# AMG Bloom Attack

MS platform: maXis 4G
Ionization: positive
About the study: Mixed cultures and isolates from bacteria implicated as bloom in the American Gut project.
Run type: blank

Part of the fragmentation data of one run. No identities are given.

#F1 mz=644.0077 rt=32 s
644.0093	100
309.7846	18
331.7317	16
614.1982	15
447.7943	15
568.6212	15
538.7053	12
552.1041	12
347.8016	12
508.6145	12
475.7549	12
560.1182	12
639.7335	12
503.8164	11
489.8319	10
572.1389	10
514.2172	10
593.7286	9

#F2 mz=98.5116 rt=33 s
96.0087	100
87.0042	86
88.0232	25
86.0081	11
88.0036	5

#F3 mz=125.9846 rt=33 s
84.9582	100
109.0279	38
111.9923	22
102.9683	15
102.0049	9
89.9396	8
103.9927	8
97.0635	5
107.9492	4

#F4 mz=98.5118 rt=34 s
87.0038	100
96.0102	57
88.0240	40
83.0490	13
79.0216	11
95.8907	9
86.0056	8
90.9476	7
88.0060	7
86.9576	6
96.9929	6
81.0316	5

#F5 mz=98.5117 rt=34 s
87.0041	100
96.0083	65
88.0220	25
78.9962	7
79.0168	5
86.0114	5
95.0091	4
90.9460	3
96.0751	3

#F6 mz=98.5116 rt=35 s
96.0078	100
87.0031	75
88.0236	14
90.9477	9
90.9779	8
77.9980	7
95.0097	6
86.0073	4

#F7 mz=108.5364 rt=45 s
96.0087	100
87.0028	61
105.0158	22
81.0306	10
86.0076	10
99.0137	9
107.0190	9
106.0347	8
90.9044	7
81.0508	4
95.0072	4

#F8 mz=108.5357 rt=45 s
96.0091	100
87.0042	84
86.0074	18
97.0033	12
90.9470	10
95.0105	10
84.9578	9
105.0141	6

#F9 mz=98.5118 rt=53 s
96.0095	100
87.0030	38
97.0103	17
90.9864	11

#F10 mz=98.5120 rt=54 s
96.0073	100
87.0041	82
88.0070	11

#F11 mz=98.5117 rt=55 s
96.0087	100
87.0051	40
87.1033	10
97.0067	10
86.0024	9
90.9491	8
77.9988	8
95.0057	7

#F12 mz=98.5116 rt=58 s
96.0106	100
87.0032	94
88.0237	24
97.0106	13
80.9939	13
90.9510	11
95.0038	11
79.0146	10
92.9475	9

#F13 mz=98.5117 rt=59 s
96.0096	100
87.0040	76
95.0183	15
87.0442	11
86.9739	8
90.9403	7

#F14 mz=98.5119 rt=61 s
96.0102	100
87.0038	70
88.0217	32
77.9968	24
95.0108	14
90.9509	12

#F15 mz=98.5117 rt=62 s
96.0077	100
87.0031	79
88.0237	13
96.0456	13
95.0120	12
90.9461	6
96.1292	4

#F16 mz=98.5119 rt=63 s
96.0086	100
87.0025	33
95.0098	8
83.0503	5

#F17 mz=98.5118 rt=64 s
96.0085	100
87.0041	69
88.0220	62
96.0597	16
97.0108	12
95.9735	8
86.9434	8
87.0618	6
87.0844	6

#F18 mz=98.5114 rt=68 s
87.0027	100
96.0089	70
88.9545	11
90.9430	9
88.0238	9
97.0104	9
86.0002	7
81.0325	4

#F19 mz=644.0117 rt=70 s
644.0165	100
352.9773	17
338.0285	17
532.5267	15
270.9281	15
401.8821	15
547.9532	15
445.9709	14
388.8994	14
505.0081	14
544.2374	14
438.9847	13
243.8815	11
249.0387	11
301.9200	11
444.9867	11
356.9763	11
457.9864	11

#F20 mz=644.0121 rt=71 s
644.0162	100
172.8979	16
393.8303	12
522.8439	11
455.8411	10
400.7983	9
458.9801	9
471.9531	9
485.3580	9
396.9130	8
499.3446	8
386.8605	8
427.4049	8
455.9728	8
539.9957	8
220.0264	7
334.8548	7
390.4684	7

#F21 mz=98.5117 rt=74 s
87.0041	100
96.0095	77
88.0242	15
96.9988	13
95.0120	12
77.9997	12

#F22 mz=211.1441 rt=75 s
211.1467	100
154.0755	24
84.9603	23
189.1285	15
183.1490	15
143.9966	13
127.0423	12
183.0624	12
192.0318	12
83.0356	11
86.0935	11
100.0721	11
123.0420	11
175.0559	10
162.0118	10
138.1247	9
190.1840	9
127.0098	9

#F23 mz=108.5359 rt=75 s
87.0024	100
105.0140	68
96.0099	42
81.0323	34
86.0064	32
95.0243	17
80.9925	16
82.0217	13
83.0520	12

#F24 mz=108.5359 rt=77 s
96.0096	100
87.0036	43
86.0076	14
81.0326	14
96.9948	12
95.0126	10
105.0148	8
88.0200	7
106.0347	6
99.9463	4
99.0025	4

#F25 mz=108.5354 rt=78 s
96.0099	100
87.0036	76
97.0132	19
81.0358	9
99.9475	8
86.0060	6
104.8559	4

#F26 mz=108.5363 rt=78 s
87.0034	100
96.0091	90
86.0038	29
105.0137	21
95.0115	15
99.0154	10
82.9977	7
101.0483	6
106.0315	6
90.9501	6
107.0136	5
87.1156	5
104.0135	4

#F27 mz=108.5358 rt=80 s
96.0087	100
87.0052	50
95.0150	19
81.9980	11
105.0148	11
90.9501	10
81.0314	8

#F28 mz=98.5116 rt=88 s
96.0093	100
87.0048	28
77.9974	12
88.0238	11
88.0057	7
79.0177	7
86.0090	5
90.9484	3

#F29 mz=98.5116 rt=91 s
87.0040	100
96.0089	68
88.0228	19
76.9983	9

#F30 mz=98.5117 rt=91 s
96.0094	100
87.0032	69
86.0047	10
88.0225	8
74.9735	7
90.9487	6
96.9943	5
83.0466	5
80.0128	4

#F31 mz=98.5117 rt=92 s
96.0089	100
87.0041	55
88.0232	24
88.1147	7
79.9981	6
97.0088	6
83.0332	5
90.9482	4

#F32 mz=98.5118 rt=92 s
96.0089	100
87.0045	93
79.0185	21
88.0226	21
86.0067	9
86.8699	8
90.9483	8
87.8807	5

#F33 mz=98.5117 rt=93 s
96.0083	100
87.0014	23
86.0016	16
88.0216	13
90.9455	5
96.8681	4

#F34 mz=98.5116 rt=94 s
96.0101	100
87.0042	59
86.0063	13

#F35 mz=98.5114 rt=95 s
96.0092	100
87.0037	54
88.0208	22
95.0098	10
86.9435	9
90.9494	6

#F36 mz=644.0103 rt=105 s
644.0109	100
474.9001	14
457.9254	13
244.8749	13
396.3928	13
590.8876	13
384.8921	12
338.9343	11
375.9021	11
359.9066	10
514.4102	10
598.4143	10
318.9044	10
307.9027	9
457.8643	9
543.8130	9
198.8382	9
420.6997	9

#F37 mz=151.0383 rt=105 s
128.0216	100
122.0253	82
131.9872	76
107.0727	72
127.0177	68
98.0181	66
108.0490	60
132.0140	58
107.0239	52
105.0691	48
116.0027	48
86.9931	46
110.0083	46
123.0453	46
131.9251	46
148.9987	46
143.0240	44
125.0105	42

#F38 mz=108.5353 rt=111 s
96.0086	100
87.0047	61
86.0059	32
105.0198	22
96.0866	16
95.9849	10
92.9458	9
95.0422	6

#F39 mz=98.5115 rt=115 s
87.0048	100
96.0097	59
88.0210	32
90.9514	14
77.9989	12
78.9848	8

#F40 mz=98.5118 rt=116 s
96.0088	100
87.0010	55
78.0011	17
88.0227	14
78.9550	13
88.9606	10

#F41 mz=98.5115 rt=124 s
87.0043	100
96.0096	57
95.0092	21
88.0154	14
88.0024	10

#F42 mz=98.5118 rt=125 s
87.0029	100
96.0111	32
95.0114	9
90.9436	8

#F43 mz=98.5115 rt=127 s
87.0029	100
96.0083	79
88.0238	28
86.0053	27
95.0094	27
77.9943	16
90.9485	7

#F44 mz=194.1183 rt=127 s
194.1146	100
135.0460	32
131.0258	13
189.9789	12
184.9476	10
137.0734	10
138.0597	10
170.0179	10
123.0895	9
117.0895	7
175.1134	7
145.0513	7
136.0899	7
189.0032	6
107.0649	5

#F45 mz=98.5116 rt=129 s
96.0099	100
87.0041	71
88.0238	15
88.0054	9

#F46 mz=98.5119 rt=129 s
87.0028	100
96.0083	96
88.0222	75
77.9969	12
77.0065	8
90.9583	8

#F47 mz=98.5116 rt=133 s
96.0102	100
87.0038	99
86.0079	36
88.0215	24
97.0076	17
84.0154	15
95.0097	11
88.8849	11
80.0078	6

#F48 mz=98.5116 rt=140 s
96.0091	100
87.0028	77
88.0164	17
86.0070	15
95.0070	14
90.9472	10

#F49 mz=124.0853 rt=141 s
124.0874	100
113.9624	16
84.9581	14
99.0209	11
84.0453	10
109.0145	9
110.0121	9
100.9426	7

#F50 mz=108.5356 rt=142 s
87.0039	100
96.0096	59
77.9974	32
105.0063	24
80.0485	14
95.0107	13
98.0195	12
99.0130	12
87.0678	12
81.0347	10
86.0029	5

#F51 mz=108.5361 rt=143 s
87.0040	100
96.0091	48
87.0810	8
88.0092	8
105.0136	8
80.0490	7
95.0103	7
77.9977	7
81.0309	7
86.0059	7
88.9441	6
82.0628	4
87.0260	4

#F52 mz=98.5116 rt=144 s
87.0030	100
96.0087	42
77.9972	10
81.0721	7
86.0104	7

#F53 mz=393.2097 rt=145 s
393.2129	100
171.0596	10
312.9695	9
220.0929	8
330.1019	8
273.0386	8
275.0430	7
231.0074	6
239.0775	6
293.7362	6
302.8556	6
327.9966	6
391.2767	6
349.1536	6
343.2221	5
287.0371	5
293.8205	5
337.0568	4

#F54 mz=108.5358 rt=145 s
87.0028	100
96.0075	53
105.0115	14
86.0081	9
81.0330	5

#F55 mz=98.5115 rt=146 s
96.0091	100
87.0040	67
86.0057	21
90.9383	6

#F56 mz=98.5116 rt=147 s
96.0089	100
87.0033	73
88.0023	6

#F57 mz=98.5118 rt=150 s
96.0096	100
87.0031	36
86.0057	21
81.9358	12

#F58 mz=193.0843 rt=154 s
135.0406	100
193.0825	83
107.0471	58
152.0445	58
174.0722	58
151.0676	50
173.9823	42
174.1118	40
180.9057	38
190.9859	27

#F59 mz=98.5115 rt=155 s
96.0091	100
87.0032	64
88.0224	10
79.0175	7

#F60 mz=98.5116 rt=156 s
96.0075	100
87.0037	98
85.9847	13
88.0291	13
86.0054	12
77.9993	8
